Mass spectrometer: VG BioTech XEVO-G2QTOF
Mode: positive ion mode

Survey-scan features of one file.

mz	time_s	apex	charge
195.994	651	2.4e2	-
241.216	651	1.2e2	-
283.908	651	2.4e2	-
165.983	651	2.1e2	-
280.916	651	1.5e2	-
149.987	651	1.5e2	-
174.953	652	2.5e2	-
284.271	652	2.4e2	-
202.128	652	3.4e2	-
152.995	652	1.3e2	-
178.992	652	1.1e2	-
503.331	653	3.5e2	1
254.919	653	2.2e2	-
265.256	653	2.0e2	-
526.429	654	2.2e2	-
570.462	654	2.2e2	-
635.411	654	2.1e2	-
227.203	654	1.5e2	-
422.373	654	1.3e2	-
224.990	654	1.2e2	-
153.128	655	3.2e2	-
249.260	655	2.9e2	-
333.306	655	1.9e2	-
466.405	655	1.8e2	-
658.514	655	1.7e2	-
137.135	655	1.7e2	-
723.475	655	1.7e2	-
547.362	655	1.7e2	-
438.380	655	3.7e2	-
182.961	655	3.4e2	-
91.503	655	3.1e2	-
632.399	655	1.8e2	-
299.200	655	1.8e2	-
163.990	655	1.8e2	-
315.191	657	4.0e2	-
317.213	657	3.1e2	-
383.249	657	2.9e2	-
600.409	657	2.4e2	-
167.107	657	2.4e2	-
113.016	657	2.2e2	-
291.196	657	2.1e2	-
526.441	657	2.0e2	-
411.253	657	2.0e2	-
547.345	657	1.7e2	-
394.346	657	1.2e2	-
149.022	658	3.8e2	-
158.962	658	2.7e2	-
68.992	658	2.0e2	-
155.993	658	1.5e2	-
235.136	658	1.3e2	-
128.109	659	3.0e2	-
139.991	659	2.8e2	-
255.233	659	2.8e2	-
251.185	659	2.5e2	-
287.890	659	2.2e2	-
140.959	659	1.8e2	-
242.884	659	1.7e2	-
343.228	659	1.5e2	-
179.065	659	1.2e2	-
211.128	660	2.9e2	-
393.219	660	2.7e2	-
391.278	660	2.0e2	-
140.962	660	1.9e2	-
289.182	660	1.8e2	-
163.113	660	1.7e2	-
235.131	660	1.3e2	-
377.203	660	1.3e2	-
316.200	661	3.5e2	-
89.009	661	3.0e2	-
437.190	661	2.8e2	-
207.156	661	2.8e2	-
139.962	661	2.1e2	-
112.518	661	2.1e2	-
494.807	661	2.0e2	-
100.075	661	1.9e2	-
381.232	661	1.7e2	-
354.402	661	1.6e2	-
421.249	661	1.3e2	-
331.196	661	1.2e2	-
339.352	662	3.9e2	-
139.985	662	2.8e2	-
254.151	662	2.4e2	-
415.276	662	1.9e2	-
140.992	662	1.6e2	-
293.205	662	1.2e2	-
315.250	663	3.4e2	-
350.179	663	2.6e2	-
140.997	663	2.3e2	-
97.968	663	2.0e2	-
343.222	663	1.8e2	-
170.098	663	1.7e2	-
199.974	663	1.1e2	-
130.155	665	2.2e2	-
88.510	665	1.6e2	-
240.159	666	2.9e2	-
187.126	666	2.8e2	-
295.221	666	1.8e2	-
616.402	667	3.0e2	-
620.263	667	2.8e2	-
622.269	667	2.5e2	-
170.985	668	3.7e2	-
146.980	668	3.6e2	-
297.240	668	2.6e2	-
184.136	668	1.3e2	-
336.331	668	3.7e2	-
130.159	668	1.9e2	-
191.960	668	1.8e2	-
179.061	668	1.6e2	-
611.332	668	1.5e2	-
182.190	668	1.4e2	-
186.981	669	3.9e2	-
235.179	669	3.1e2	-
130.164	669	1.3e2	-
207.160	670	3.3e2	-
153.139	670	2.4e2	-
240.163	671	2.4e2	-
235.183	671	2.4e2	-
592.269	671	2.4e2	-
136.023	671	1.8e2	-
351.195	671	1.6e2	-
544.219	671	1.5e2	-
124.085	673	4.0e2	-
198.147	673	1.6e2	-
479.274	674	4.0e2	-
589.246	674	3.2e2	-
600.418	674	3.1e2	-
287.890	674	2.9e2	-
90.506	674	2.8e2	-
251.179	674	1.3e2	-
591.243	674	1.2e2	-
235.175	674	1.4e2	-
661.431	675	1.7e2	-
140.110	675	1.3e2	-
297.239	676	1.6e2	-
142.957	676	1.4e2	-
195.124	676	1.2e2	-
494.819	677	2.2e2	-
540.443	677	1.4e2	-
438.385	677	1.1e2	-
245.109	677	2.1e2	-
90.010	677	1.7e2	-
396.223	677	1.6e2	-
102.071	677	1.2e2	-
484.260	677	1.1e2	-
385.353	678	3.7e2	-
662.423	678	1.1e2	-
98.514	679	1.7e2	-
421.257	679	1.6e2	-
254.158	681	3.1e2	-
394.227	681	2.9e2	-
335.190	681	1.8e2	-
279.096	681	1.5e2	-
564.399	681	1.2e2	-
494.799	681	1.1e2	-
140.999	681	1.1e2	-
170.987	682	3.4e2	-
525.220	682	3.2e2	-
351.191	682	2.1e2	-
565.163	682	1.7e2	-
427.381	682	1.4e2	-
395.221	682	2.3e2	-
225.167	682	2.3e2	-
231.099	682	2.1e2	-
158.117	682	1.4e2	-
309.230	682	1.2e2	-
112.087	682	1.2e2	-
281.256	682	1.1e2	-
354.404	683	2.0e2	-
235.132	683	1.3e2	-
132.138	683	1.2e2	-
391.289	684	1.5e2	-
187.130	684	1.3e2	-
378.209	684	1.0e2	-
245.118	685	3.0e2	-
494.816	685	2.0e2	-
236.958	685	1.3e2	-
202.180	686	2.1e2	-
100.075	686	1.6e2	-
287.895	686	1.6e2	-
287.884	686	1.2e2	-
130.156	686	2.8e2	-
611.189	686	1.6e2	-
142.960	686	1.4e2	-
367.191	687	2.7e2	-
289.143	687	2.5e2	-
143.126	687	2.1e2	-
146.976	687	2.0e2	-
351.182	687	1.9e2	-
349.174	687	1.7e2	-
102.091	687	1.3e2	-
335.197	689	2.9e2	-
525.227	689	2.1e2	-
251.184	689	1.1e2	-
167.034	690	3.1e2	-
254.157	690	3.1e2	-
235.180	690	2.6e2	-
170.097	690	1.8e2	-
351.204	690	1.1e2	-
567.146	690	1.0e2	-
985.656	690	2.5e2	-
436.351	690	1.9e2	-
371.315	691	3.4e2	-
279.163	691	2.4e2	-
354.412	691	2.2e2	-
479.827	691	1.9e2	-
102.073	691	1.6e2	-
1029.682	691	1.5e2	-
524.357	691	1.3e2	-
766.501	692	2.1e2	-
876.666	692	1.6e2	-
415.132	692	1.5e2	-
187.126	692	1.4e2	-
898.584	693	2.8e2	-
171.147	693	2.8e2	-
501.842	693	1.9e2	-
234.968	693	1.6e2	-
231.102	693	1.4e2	-
381.169	693	1.1e2	-
490.289	693	2.9e2	-
534.817	693	1.8e2	-
767.494	693	1.7e2	-
788.628	693	1.1e2	-
898.611	694	2.7e2	-
788.596	694	2.3e2	-
832.626	694	1.7e2	-
525.239	694	1.7e2	-
567.160	694	1.2e2	-
789.631	694	1.1e2	-
854.570	694	3.7e2	-
233.079	694	2.2e2	-
745.584	694	1.3e2	-
338.336	694	1.3e2	-
171.152	697	2.9e2	-
585.458	697	2.3e2	-
223.991	697	2.1e2	-
235.176	697	1.4e2	-
613.515	697	1.3e2	-
612.502	697	3.3e2	-
634.427	697	3.3e2	-
234.961	697	2.5e2	-
200.995	697	2.4e2	-
635.447	697	2.1e2	-
189.962	697	1.5e2	-
701.555	697	1.3e2	-
143.129	698	1.8e2	-
200.161	698	1.1e2	-
759.403	699	2.3e2	-
788.611	699	1.7e2	-
723.479	699	1.7e2	-
458.337	699	1.6e2	-
142.100	699	1.4e2	-
240.164	699	1.2e2	-
236.960	699	2.3e2	-
112.086	699	1.4e2	-
565.162	699	1.2e2	-
143.125	700	2.7e2	-
282.907	700	1.9e2	-
154.988	700	1.3e2	-
677.459	700	3.6e2	-
721.499	700	2.5e2	-
182.962	700	2.0e2	-
766.511	700	1.6e2	-
744.584	700	1.2e2	-
138.993	701	4.0e2	-
153.141	701	2.8e2	-
700.553	701	1.7e2	-
336.201	701	1.2e2	-
678.484	701	1.1e2	-
189.958	701	1.1e2	-
351.186	702	2.9e2	-
170.981	702	1.7e2	-
423.257	702	1.5e2	-
109.522	702	1.2e2	-
501.372	702	1.0e2	-
146.983	703	2.4e2	-
98.511	703	2.1e2	-
419.300	703	1.7e2	-
200.128	703	1.7e2	-
90.006	703	1.4e2	-
254.152	705	2.9e2	-
420.319	705	1.9e2	-
187.122	705	1.5e2	-
129.067	705	1.2e2	-
102.073	705	1.2e2	-
171.152	706	2.8e2	-
457.271	707	3.5e2	-
381.177	707	1.5e2	-
158.118	707	1.4e2	-
231.102	707	1.9e2	-
207.160	707	1.5e2	-
335.192	708	1.9e2	-
363.153	708	1.7e2	-
251.187	708	1.6e2	-
149.024	708	1.4e2	-
181.994	708	1.2e2	-
112.519	708	1.2e2	-
637.410	709	3.8e2	1
365.165	709	1.5e2	-
182.185	709	1.4e2	-
393.223	709	1.4e2	-
90.507	709	1.3e2	-
202.181	709	1.1e2	-
787.486	710	2.2e2	-
223.985	710	2.2e2	-
354.417	710	1.9e2	-
235.185	710	1.6e2	-
171.148	710	3.5e2	-
186.978	710	1.7e2	-
707.388	710	1.2e2	-
200.990	710	1.1e2	-
335.203	711	3.8e2	-
613.483	711	3.4e2	-
747.401	711	3.0e2	-
415.231	711	2.4e2	-
792.570	711	2.3e2	-
170.098	711	1.8e2	-
240.162	711	1.7e2	-
429.243	711	1.3e2	-
788.442	713	3.1e2	1
787.431	713	2.3e2	-
90.504	713	1.7e2	-
90.008	713	1.3e2	-
254.160	714	2.5e2	-
254.145	714	1.6e2	-
381.169	714	1.5e2	-
240.159	714	1.3e2	-
526.321	715	2.2e2	-
186.982	715	1.7e2	-
321.138	715	1.4e2	-
251.183	715	2.0e2	-
136.022	715	1.8e2	-
537.869	715	1.3e2	-
349.177	716	3.5e2	-
548.331	716	1.7e2	-
236.137	716	1.4e2	-
838.562	716	1.1e2	-
925.617	717	3.8e2	1
565.144	717	1.9e2	-
525.222	717	1.9e2	-
787.440	717	1.8e2	-
860.653	717	1.4e2	-
149.021	717	1.1e2	-
363.155	718	2.0e2	-
200.129	718	1.2e2	-
189.964	718	1.1e2	-
837.568	719	4.0e2	-
128.107	719	3.3e2	-
153.140	719	2.8e2	-
207.157	719	2.3e2	-
275.125	719	1.5e2	-
170.092	719	1.4e2	-
526.821	719	1.1e2	-
749.519	719	4.1e2	-
367.187	719	2.2e2	-
925.640	719	1.9e2	-
750.533	719	1.2e2	-
347.178	719	1.1e2	-
1013.659	719	1.1e2	-
881.589	721	4.0e2	1
794.548	721	2.1e2	-
969.634	721	1.5e2	-
235.182	721	1.5e2	-
391.289	721	1.4e2	-
235.135	721	1.2e2	-
281.298	721	1.2e2	-
353.197	721	1.1e2	-
493.851	721	1.1e2	-
351.193	722	3.9e2	-
617.432	722	2.4e2	-
705.506	722	2.0e2	-
640.541	722	1.4e2	-
102.072	722	1.3e2	-
661.465	722	4.0e2	-
750.526	722	2.5e2	-
200.995	722	2.2e2	-
926.625	722	1.4e2	-
367.184	723	2.0e2	-
231.104	723	1.3e2	-
663.465	723	1.3e2	-
793.557	723	3.6e2	-
661.484	723	3.1e2	-
279.096	723	1.8e2	-
233.078	723	1.7e2	-
596.515	723	1.5e2	-
365.166	723	1.3e2	-
234.963	724	3.6e2	-
573.411	724	2.5e2	-
236.142	724	2.4e2	-
640.532	724	1.7e2	-
128.111	724	1.5e2	-
684.562	724	1.3e2	-
225.167	724	1.3e2	-
159.967	724	1.2e2	-
353.211	724	1.1e2	-
289.141	724	3.6e2	-
485.355	724	2.5e2	-
186.974	724	1.5e2	-
925.602	724	1.5e2	-
181.989	724	1.3e2	-
287.885	725	2.6e2	-
